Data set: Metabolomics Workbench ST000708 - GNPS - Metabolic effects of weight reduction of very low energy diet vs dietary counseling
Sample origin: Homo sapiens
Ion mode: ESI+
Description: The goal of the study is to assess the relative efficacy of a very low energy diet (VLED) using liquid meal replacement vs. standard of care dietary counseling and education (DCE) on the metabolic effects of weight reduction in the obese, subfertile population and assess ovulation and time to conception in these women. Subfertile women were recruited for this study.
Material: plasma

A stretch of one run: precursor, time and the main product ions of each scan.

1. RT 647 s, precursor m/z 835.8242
++ [5-25%]: 536.5115	564.5404	575.5014	576.5059	590.5565	818.7606
+++ [25-60%]: 537.5234	561.5217
++++ [60-100%]: 538.5262	562.5258

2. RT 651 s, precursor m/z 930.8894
+ [0-5%]: 577.5179	608.5671	609.5691
++ [5-25%]: 605.5501	629.5486	633.5797	657.5822	913.8199
++++ [60-100%]: 603.5339	631.5656

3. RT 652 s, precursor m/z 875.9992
++ [5-25%]: 576.4982	577.5400	577.5621	603.5218
+++ [25-60%]: 576.5334	590.5538	601.5130	602.5243	858.7909
++++ [60-100%]: 578.5537

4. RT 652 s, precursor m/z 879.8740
+ [0-5%]: 552.5086	608.5703	862.7909	877.0157
+++ [25-60%]: 577.5198	579.5344	605.5505
++++ [60-100%]: 578.5224	580.5375	606.5540

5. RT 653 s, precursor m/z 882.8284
+ [0-5%]: 607.5540	609.5628
++ [5-25%]: 578.5203	579.5261	580.5362	581.5374	582.5448	583.5532	608.5643
++++ [60-100%]: 882.8238

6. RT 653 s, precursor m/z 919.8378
+ [0-5%]: 592.5374	603.5286	606.5414	618.5443	632.5729	660.5973
++ [5-25%]: 604.5299	619.5645	620.5673
++++ [60-100%]: 919.8456

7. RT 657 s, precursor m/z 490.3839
+ [0-5%]: 88.1077	88.1176	102.1263	135.0784	473.1566
++ [5-25%]: 83.0882	473.2993	473.3322
++++ [60-100%]: 100.1129	490.3882

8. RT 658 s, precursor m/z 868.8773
+ [0-5%]: 866.0370
+++ [25-60%]: 579.5333
++++ [60-100%]: 580.5370	581.5400

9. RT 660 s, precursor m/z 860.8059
+ [0-5%]: 240.2706	268.2995	579.5320	587.5376	601.5305	843.7697
++ [5-25%]: 577.5183
++++ [60-100%]: 575.5012	603.5306	860.7997

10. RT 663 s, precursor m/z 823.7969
++ [5-25%]: 538.4778	550.5032	550.5355	823.7930
+++ [25-60%]: 550.4832	551.4861	551.5069	565.5251
++++ [60-100%]: 552.5096	566.5217

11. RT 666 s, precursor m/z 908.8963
+ [0-5%]: 580.5386
++ [5-25%]: 578.5196	579.5310	605.5469	634.5819	635.5897
+++ [25-60%]: 608.5684	609.5702
++++ [60-100%]: 606.5535	607.5570

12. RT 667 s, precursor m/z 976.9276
+ [0-5%]: 100.1112	894.7726
++ [5-25%]: 88.1138
++++ [60-100%]: 976.9183

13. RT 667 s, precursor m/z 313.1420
+ [0-5%]: 121.0259	253.0013
++ [5-25%]: 105.0288	187.0294	269.0341	269.0531
+++ [25-60%]: 205.0838	313.1424
++++ [60-100%]: 91.0546	149.0213

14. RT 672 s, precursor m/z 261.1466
++ [5-25%]: 99.9824	142.0339
+++ [25-60%]: 98.9888	139.9977	159.0349	160.0093	160.0421	201.0270	242.9739
++++ [60-100%]: 98.9753

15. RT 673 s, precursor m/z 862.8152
+ [0-5%]: 268.3004	563.5408	575.4976	589.5383	589.5561	845.7475
+++ [25-60%]: 579.5339	605.5465
++++ [60-100%]: 577.5177	862.8206

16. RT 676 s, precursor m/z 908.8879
+ [0-5%]: 523.4706	663.6273	905.9557
++ [5-25%]: 551.5013
+++ [25-60%]: 579.5341
++++ [60-100%]: 607.5652	635.5969

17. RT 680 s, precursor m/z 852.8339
+ [0-5%]: 593.5594	593.5832	607.5742	835.8420
++ [5-25%]: 579.5267	835.8047
+++ [25-60%]: 551.5323	565.5507	852.8315
++++ [60-100%]: 579.5673

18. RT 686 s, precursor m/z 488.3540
+ [0-5%]: 165.0895	177.1090	209.1176	277.2024	277.2141	471.2914
++ [5-25%]: 121.0648
+++ [25-60%]: 359.2050	471.3298
++++ [60-100%]: 488.3562

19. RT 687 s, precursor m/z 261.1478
++ [5-25%]: 158.9942	201.0206	201.0613
+++ [25-60%]: 99.9785	140.0016	141.0040	160.0011	160.0383	242.9750
++++ [60-100%]: 98.9755

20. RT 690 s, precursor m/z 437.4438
++ [5-25%]: 102.1381
+++ [25-60%]: 149.0193	149.0291	167.0379	256.9594	350.3358	377.1210	377.2306
++++ [60-100%]: 88.1137	377.2556

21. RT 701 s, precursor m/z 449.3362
+ [0-5%]: 102.1266	328.9501	389.0656	414.2951	414.3395	421.2258	432.1631
++++ [60-100%]: 59.0626

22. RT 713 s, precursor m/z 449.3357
+ [0-5%]: 414.3291
+++ [25-60%]: 59.0626
++++ [60-100%]: 449.3408

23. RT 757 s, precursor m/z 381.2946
+ [0-5%]: 88.1143	103.1319	279.1013	298.1497	339.2106	363.0096
++ [5-25%]: 102.1286	260.9579	320.9461
++++ [60-100%]: 381.2994

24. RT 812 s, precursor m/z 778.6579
+ [0-5%]: 193.0144	713.5744	760.6517
++ [5-25%]: 221.0470	461.2909	725.6132	761.6318
+++ [25-60%]: 473.3282
++++ [60-100%]: 743.6201	778.6571

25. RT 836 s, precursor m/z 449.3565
+ [0-5%]: 102.1286	350.3414
++++ [60-100%]: 59.0627

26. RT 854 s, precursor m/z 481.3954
++ [5-25%]: 90.1244	132.1366	421.0922	446.3738	464.2807
+++ [25-60%]: 88.1134	89.1179	256.9987	413.2698
++++ [60-100%]: 481.4014

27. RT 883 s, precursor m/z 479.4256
+ [0-5%]: 413.2655
++ [5-25%]: 89.1162
++++ [60-100%]: 88.1128

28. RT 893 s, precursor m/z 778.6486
+ [0-5%]: 193.0167	489.3231	713.5728
++ [5-25%]: 221.0467	461.2977	725.6118	761.6310
+++ [25-60%]: 473.3308
++++ [60-100%]: 743.6215	778.6595

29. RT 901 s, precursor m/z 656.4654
++ [5-25%]: 281.0121	337.0718	549.2971	579.3293	639.4308
+++ [25-60%]: 621.4224
++++ [60-100%]: 309.0459	439.3787	591.3701	656.4620

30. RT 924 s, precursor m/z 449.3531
++++ [60-100%]: 59.0630

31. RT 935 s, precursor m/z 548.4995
+ [0-5%]: 313.2355
++ [5-25%]: 107.0501	163.1121	167.0701	489.2513	531.4780
+++ [25-60%]: 149.0590
++++ [60-100%]: 419.3525	475.4137	548.5015

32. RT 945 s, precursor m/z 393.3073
+ [0-5%]: 272.9393
++ [5-25%]: 167.0336	168.0366	169.0388	280.1627	281.1649	376.2576
+++ [25-60%]: 151.0280
++++ [60-100%]: 149.0230	150.0261

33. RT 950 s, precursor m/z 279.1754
+ [0-5%]: 54.9885	158.0122	205.0853
++ [5-25%]: 201.0454	219.0536	219.0898
+++ [25-60%]: 149.0226	158.9958
++++ [60-100%]: 98.9757	159.0320

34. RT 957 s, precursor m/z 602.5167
+ [0-5%]: 542.2971
++ [5-25%]: 212.1179
+++ [25-60%]: 88.1125
++++ [60-100%]: 602.5198

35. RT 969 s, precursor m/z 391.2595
+ [0-5%]: 57.0725	71.0867	113.1326	121.0281	261.1476
++ [5-25%]: 167.0331	279.1588
++++ [60-100%]: 149.0229

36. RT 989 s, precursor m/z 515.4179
+ [0-5%]: 55.0213	413.2669
++ [5-25%]: 88.1128	115.0216	414.2725	437.2060	455.2185
+++ [25-60%]: 143.0155	329.2157
++++ [60-100%]: 515.4116

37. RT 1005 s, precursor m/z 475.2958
++ [5-25%]: 256.9689	295.1938	431.0795
+++ [25-60%]: 251.0445	305.0426	307.1093	414.9718	419.2391
++++ [60-100%]: 363.1713	475.2935

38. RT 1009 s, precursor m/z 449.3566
+ [0-5%]: 102.1281	366.2036
++++ [60-100%]: 59.0627

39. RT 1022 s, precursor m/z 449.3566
+ [0-5%]: 102.1274
++++ [60-100%]: 59.0627

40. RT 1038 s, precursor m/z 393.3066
++ [5-25%]: 167.0326	168.0373	169.0391	272.9393	280.1631	281.1657	376.2601
+++ [25-60%]: 151.0277
++++ [60-100%]: 149.0229	150.0264

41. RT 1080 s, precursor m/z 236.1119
++ [5-25%]: 57.0752	98.9757	113.0597	117.0529	158.0111	176.0094	180.1103	194.0915
++++ [60-100%]: 159.0645	236.1146

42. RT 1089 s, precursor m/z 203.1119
+ [0-5%]: 111.0074
++ [5-25%]: 60.0460	98.9753	102.0891	143.0171	143.0328
+++ [25-60%]: 203.1140
++++ [60-100%]: 82.9994	101.0068	143.0547

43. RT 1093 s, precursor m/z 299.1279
+ [0-5%]: 280.9281
++ [5-25%]: 96.9508	98.9759	153.0117	216.9477	257.9683
+++ [25-60%]: 243.0632
++++ [60-100%]: 130.9377	187.0000	299.1261

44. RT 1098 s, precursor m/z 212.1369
++ [5-25%]: 84.0818	85.0376	89.0637	127.0884	150.0614	170.0904	170.1247
+++ [25-60%]: 128.0469	195.1235
++++ [60-100%]: 212.1377

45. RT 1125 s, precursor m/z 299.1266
++ [5-25%]: 96.9519	216.9518	254.8677	256.9608	257.9652	280.9234
+++ [25-60%]: 243.0622	299.1288
++++ [60-100%]: 130.9377	187.0000
